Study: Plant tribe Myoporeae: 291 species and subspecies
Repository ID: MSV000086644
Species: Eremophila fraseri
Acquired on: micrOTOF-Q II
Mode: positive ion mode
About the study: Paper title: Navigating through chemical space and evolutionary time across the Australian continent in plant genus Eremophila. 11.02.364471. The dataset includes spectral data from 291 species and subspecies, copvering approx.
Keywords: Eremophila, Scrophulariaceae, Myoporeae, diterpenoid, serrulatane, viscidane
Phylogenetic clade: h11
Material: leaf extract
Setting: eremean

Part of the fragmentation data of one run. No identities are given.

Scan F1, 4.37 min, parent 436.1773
strong (>30%): 179.070 197.080
medium (5-30%): 85.027 109.064 151.075 161.059 180.072 198.086
weak (<5%): 81.068 127.038 133.064 152.080 181.073 221.083 239.093

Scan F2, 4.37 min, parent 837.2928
strong (>30%): 179.071 197.081 239.091 257.101
medium (5-30%): 198.085 240.095 258.115 323.115 341.122 383.133 401.141 419.153
weak (<5%): 151.078 161.060 180.073 221.082 259.105 324.113 342.125 365.128 435.168 459.181 477.186 478.189 495.152 561.198 621.297

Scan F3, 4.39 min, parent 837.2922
strong (>30%): 179.071 197.080 239.091 257.100
medium (5-30%): 198.082 240.093 258.104 323.110 341.122 383.132 401.141
weak (<5%): 161.056 324.113 342.127 384.134 419.144 495.174 513.204 561.186 621.227

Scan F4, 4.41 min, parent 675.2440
strong (>30%): 179.068 197.080 239.091
medium (5-30%): 180.072 198.082 240.095 257.101
weak (<5%): 133.052 151.081 151.121 293.159 323.177

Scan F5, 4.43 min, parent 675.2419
strong (>30%): 179.071 197.079 239.090
medium (5-30%): 198.089 240.131 257.098 258.105 323.113
weak (<5%): 109.070 151.072 169.085 180.069 240.092 341.131 383.131 472.104 477.245

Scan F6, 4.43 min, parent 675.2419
strong (>30%): 179.071 197.079 239.094
medium (5-30%): 151.074 161.064 180.077 198.087 239.142 257.105 258.102 323.105
weak (<5%): 77.059 81.076 109.066 133.066 221.077 240.098 341.123 383.134 402.155 477.214 495.234

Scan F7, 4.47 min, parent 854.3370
strong (>30%): 197.082 239.090 257.101 436.180
medium (5-30%): 179.068 240.090 258.102 323.115 341.126 401.138 419.160 429.119 437.180
weak (<5%): 198.081 256.118 297.130 323.163 324.163 438.196 648.632

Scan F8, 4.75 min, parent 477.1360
strong (>30%): 163.039
medium (5-30%): 97.027 164.040 181.048 325.097
weak (<5%): 115.039 165.069 180.069 190.047 193.057 203.101 315.076 315.134

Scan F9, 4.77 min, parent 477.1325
strong (>30%): 163.037
medium (5-30%): 97.027 123.043 153.063 164.041 177.082 297.075 315.084 325.090
weak (<5%): 137.026 145.030 165.051 177.051 181.045 269.083 269.132 287.094 307.074 402.146

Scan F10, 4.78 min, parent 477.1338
strong (>30%): 163.038
medium (5-30%): 97.027 123.044 153.055 164.041 177.054 315.078 325.097
weak (<5%): 127.037 135.050 135.096 147.044 161.068 162.916 165.050 189.055 268.080 269.089 297.074 298.088 315.132 316.085 326.088

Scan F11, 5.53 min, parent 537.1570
strong (>30%): 163.038
medium (5-30%): 164.042 181.045 307.082 325.091
weak (<5%): 177.054 179.072 195.059 325.165 326.101

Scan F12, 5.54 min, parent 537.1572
strong (>30%): 163.039
medium (5-30%): 164.040 181.051 307.082 325.087
weak (<5%): 161.054 179.069 308.086 326.090

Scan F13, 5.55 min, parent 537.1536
strong (>30%): 163.039
medium (5-30%): 164.041 181.050 307.079 325.090
weak (<5%): 149.057 150.073 165.055 177.057 179.064 182.046 195.067 326.094

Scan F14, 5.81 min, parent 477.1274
strong (>30%): 163.040
medium (5-30%): 97.029 121.098 153.053 164.043 181.053 325.093
weak (<5%): 103.072 123.042 177.083 261.070 265.062 274.014 326.103 408.407

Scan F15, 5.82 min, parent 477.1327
strong (>30%): 163.037
medium (5-30%): 164.040 307.074 325.089
weak (<5%): 97.024 137.054 139.075 153.051 177.056 179.065 181.049 182.049 265.064 326.095

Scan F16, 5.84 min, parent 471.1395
strong (>30%): 71.048 163.038
medium (5-30%): 85.028 129.058 147.064 164.042 325.102
weak (<5%): 93.069 97.034 101.050 113.054 130.073 135.046 136.069 145.030 163.122 169.202 181.050 183.073 187.164 189.145 326.091

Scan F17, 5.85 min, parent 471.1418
strong (>30%): 85.027 163.039
medium (5-30%): 71.049 111.044 129.057 147.067 164.043 309.100 325.087
weak (<5%): 86.031 97.031 99.042 159.074 181.048 193.051 237.125 247.095

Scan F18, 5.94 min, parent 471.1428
strong (>30%): 85.028 163.039
medium (5-30%): 71.048 129.054 147.064 164.041 325.093
weak (<5%): 72.054 75.042 87.043 103.036 111.042 127.047 130.054 135.043 165.040 182.056 206.055

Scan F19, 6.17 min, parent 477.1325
strong (>30%): 163.039
medium (5-30%): 145.023 164.041 325.084
weak (<5%): 97.030 151.103 153.054 181.048 209.158 307.076 317.065 326.094 352.164

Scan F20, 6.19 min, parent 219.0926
strong (>30%): 129.070 131.082 141.069 158.071 174.068 186.067
medium (5-30%): 91.051 103.054 115.054 116.059 128.057 130.078 131.046 144.054 145.062 146.066 157.060 159.076 160.057 161.094 169.065 173.058 175.072 187.066 188.079 189.089 201.097 202.102

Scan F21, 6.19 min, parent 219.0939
strong (>30%): 129.069 131.086 141.070 157.062 158.071 174.068 175.078 189.090
medium (5-30%): 91.055 103.054 115.053 128.060 130.072 131.050 132.082 142.071 144.054 145.073 146.073 159.077 160.050 161.091 169.067 170.075 173.059 186.066 188.090 201.090

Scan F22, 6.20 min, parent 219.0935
strong (>30%): 129.070 131.085 141.069 157.063 158.069 174.066 186.067 189.092 201.091
medium (5-30%): 91.054 105.069 115.058 128.062 130.077 131.048 132.089 142.074 144.056 145.064 146.071 159.040 159.078 169.063 170.071 173.056 175.072 188.086 190.099

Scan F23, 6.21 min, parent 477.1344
strong (>30%): 163.040
medium (5-30%): 97.029 153.052 164.043 181.048 307.067 307.118 325.090
weak (<5%): 99.043 135.043 145.025 147.038 283.088 308.064 317.062 326.099

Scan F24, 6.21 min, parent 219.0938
strong (>30%): 129.070 131.088 141.068 157.063 158.071 174.066 186.069 189.088
medium (5-30%): 91.053 103.056 115.053 117.071 128.063 130.073 131.045 137.061 144.055 145.062 146.074 156.076 159.080 168.055 169.065 170.073 173.058 175.072 188.078 201.090

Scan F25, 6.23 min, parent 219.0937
strong (>30%): 115.052 129.070 131.085 141.070 174.066 186.066 189.090 201.091
medium (5-30%): 91.052 116.060 128.069 130.073 131.047 142.076 144.054 145.065 146.071 157.066 158.076 159.045 159.079 160.051 162.073 169.066 170.080 173.057 175.072 188.087

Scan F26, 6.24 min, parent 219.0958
strong (>30%): 129.070 131.085 141.071 158.072 174.066
medium (5-30%): 91.056 115.057 116.057 128.063 130.074 131.055 137.064 145.067 146.070 157.064 159.077 160.049 160.089 161.070 161.098 168.056 169.065 173.058 175.074 186.066 188.079 189.089 201.093

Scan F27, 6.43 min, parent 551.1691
strong (>30%): 177.054
medium (5-30%): 178.057 195.065 321.099 339.107
weak (<5%): 145.029 163.038 179.066

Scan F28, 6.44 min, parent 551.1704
strong (>30%): 177.053
medium (5-30%): 178.057 195.066 321.095 339.105
weak (<5%): 145.040 149.057 179.057 322.088 340.120

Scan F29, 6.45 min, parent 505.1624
strong (>30%): 147.043
medium (5-30%): 119.050 127.034 133.101 137.059 137.101 147.093 148.045 161.056 163.040 165.053 175.078 179.068 211.165 291.082 292.101 293.195 309.096
weak (<5%): 83.045 147.128 149.128 293.097

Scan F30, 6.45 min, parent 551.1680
strong (>30%): 177.054
medium (5-30%): 178.057 321.092 339.109
weak (<5%): 179.062 195.066

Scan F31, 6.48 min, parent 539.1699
strong (>30%): 163.038 179.070 181.048 197.080
medium (5-30%): 147.040 151.078 161.057 165.076 175.076 180.076 229.047 305.293 309.122 391.974

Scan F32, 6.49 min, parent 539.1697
strong (>30%): 179.070 181.048 197.081
medium (5-30%): 109.062 137.058 145.048 151.073 161.061 163.037 177.056 180.074 182.051 198.083 377.124
weak (<5%): 69.036 85.032 147.049 164.037 209.070 313.131

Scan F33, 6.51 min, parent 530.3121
strong (>30%): 97.101 171.173
medium (5-30%): 71.086 81.066 83.086 85.028 111.114 127.039 136.079 145.049 153.164 163.054 172.178 187.131 189.184 190.186 191.094 299.200 341.126

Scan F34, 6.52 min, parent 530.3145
strong (>30%): 97.104 171.175
medium (5-30%): 71.084 83.084 85.029 111.117 145.048 153.166 163.042 172.180 189.188 299.218
weak (<5%): 69.067 99.079 112.132 127.039 144.989 187.034 190.190

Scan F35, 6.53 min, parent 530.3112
strong (>30%): 97.101 153.165 171.173
medium (5-30%): 71.086 83.085 85.026 95.081 111.116 127.037 145.050 154.165 163.058 172.178 189.185 231.152
weak (<5%): 97.024 193.122 230.116 311.130 317.204 335.228

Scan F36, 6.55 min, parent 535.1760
strong (>30%): 177.054
medium (5-30%): 178.057 179.068 321.094 339.105 340.105
weak (<5%): 93.063 137.066 145.027 151.075 161.062 175.158 180.077 192.144 195.066 211.165 233.097 471.151

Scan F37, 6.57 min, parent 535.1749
strong (>30%): 177.055
medium (5-30%): 178.055 179.069 321.091 339.110
weak (<5%): 195.073 196.070 211.169

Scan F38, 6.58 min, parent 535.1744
strong (>30%): 177.054
medium (5-30%): 178.057 179.072 211.166 339.103 340.111
weak (<5%): 145.028 149.055 151.078 163.037 197.079 309.101 321.108 323.113

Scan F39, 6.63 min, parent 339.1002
strong (>30%): 145.028 177.054
medium (5-30%): 81.031 85.028 93.072 109.025 117.031 178.060 207.134
weak (<5%): 79.050 81.067 97.027 99.044 104.112 105.070 111.081 121.115 125.095 127.035 147.127 149.061 159.119 163.036 172.105 203.135 218.163 301.235 321.092

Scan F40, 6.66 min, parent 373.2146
strong (>30%): 109.100 135.116 137.096 175.152 193.161 211.168
medium (5-30%): 83.047 85.027 95.087 99.078 107.086 119.087 121.101 123.080 123.114 127.115 133.100 139.106 149.126 151.119 151.145 153.081 153.127 165.160 191.140 194.182 195.158 212.174

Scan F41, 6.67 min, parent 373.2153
strong (>30%): 95.084 109.102 135.117 137.093 175.148 193.159 211.168
medium (5-30%): 81.067 85.066 99.081 107.084 109.068 110.104 119.083 121.099 123.080 133.105 136.118 145.076 147.120 149.128 151.148 165.164 191.138 194.161 212.179 233.102 237.148

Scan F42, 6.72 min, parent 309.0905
strong (>30%): 163.038
medium (5-30%): 129.057 135.042 145.029 149.098 164.039
weak (<5%): 83.050 85.030 107.072 111.043 165.043

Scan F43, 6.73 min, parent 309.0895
strong (>30%): 163.039
medium (5-30%): 93.069 111.044 135.043 145.029 164.042
weak (<5%): 79.052 83.049 85.028 89.036 117.028 123.041 135.098 165.028 169.032 179.127

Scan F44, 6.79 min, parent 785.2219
strong (>30%): 291.088 309.095
medium (5-30%): 163.040 297.052 310.093 311.103
weak (<5%): 292.097 326.082

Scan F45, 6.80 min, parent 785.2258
strong (>30%): 291.087 309.098
medium (5-30%): 163.035 292.090 292.135 310.096
weak (<5%): 164.048 291.264 293.093 311.099 315.077 637.854

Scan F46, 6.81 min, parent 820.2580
strong (>30%): 291.086 309.097
medium (5-30%): 163.037 292.088 310.102
weak (<5%): 164.037 311.103 325.075 531.037

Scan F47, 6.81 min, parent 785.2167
strong (>30%): 291.086 309.094
medium (5-30%): 163.038 292.085 310.101 311.100
weak (<5%): 292.151 293.103 325.091 453.133 466.111

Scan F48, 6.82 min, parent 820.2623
strong (>30%): 291.080 309.096
medium (5-30%): 163.036 292.090 310.097
weak (<5%): 325.081 571.296 603.241

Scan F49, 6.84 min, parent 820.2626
strong (>30%): 291.085 309.096
medium (5-30%): 163.037 292.085 310.105
weak (<5%): 123.040 137.094 264.085 308.097 311.085 325.106 326.083 379.245

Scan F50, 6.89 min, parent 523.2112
strong (>30%): 121.101 149.096
medium (5-30%): 93.070 97.031 107.083 109.028 119.084 122.104 127.041 139.111 145.053 149.060 150.099 167.105 177.054 195.064 293.134 294.137 297.141 307.130 311.148 315.155 315.218 325.142 343.151
weak (<5%): 79.055 229.090 361.170

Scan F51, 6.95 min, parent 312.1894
strong (>30%): 71.046 77.036 81.031 93.068 107.081 121.101 129.040 137.062 139.113 159.129 163.036 164.056 254.158 294.176 297.191
